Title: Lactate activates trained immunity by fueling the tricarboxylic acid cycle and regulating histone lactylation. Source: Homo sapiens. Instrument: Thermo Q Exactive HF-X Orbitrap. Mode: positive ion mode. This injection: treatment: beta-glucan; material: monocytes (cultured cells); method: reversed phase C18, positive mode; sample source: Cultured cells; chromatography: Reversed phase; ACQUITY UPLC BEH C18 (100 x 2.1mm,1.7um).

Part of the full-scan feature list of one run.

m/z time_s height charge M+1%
88.0757 5 3.4e6 - -
128.9507 6 1.6e6 - -
88.0756 10 3.6e6 - -
88.0756 18 3.6e6 - -
128.9507 18 1.7e6 - -
88.0756 21 3.5e6 - -
118.0862 22 5.8e5 - -
88.0756 30 3.0e6 - -
112.0061 32 1.3e6 - -
128.9507 33 1.7e6 - -
111.0094 33 1.5e6 - -
129.0200 33 1.1e6 - -
151.0352 33 8.5e5 - -
125.9862 33 8.5e5 1 3
105.0032 33 6.1e5 - -
132.9981 33 4.9e5 - -
142.0349 33 4.9e5 - -
156.0766 35 3.4e6 1 11
148.1160 35 7.3e5 - -
84.0807 35 5.6e5 - -
84.9112 36 8.2e5 - -
104.1068 38 1.9e8 - -
84.0444 38 2.5e6 - -
152.0317 38 6.5e5 - -
150.0759 38 6.2e5 - -
106.1111 38 5.1e5 - -
132.0637 38 4.6e5 1 17
130.0498 39 6.4e7 - -
90.0549 39 4.3e7 - -
134.0446 39 2.0e7 1 4
120.0655 39 1.1e7 1 4
114.0661 39 8.8e6 1 4
102.0549 39 3.9e6 1 6
86.0600 39 3.5e6 - -
88.0393 39 2.6e6 1 4
98.9840 39 2.6e6 - -
110.0270 39 2.5e6 - -
101.0709 39 2.4e6 - -
116.0342 39 2.2e6 - -
149.0636 39 2.0e6 - -
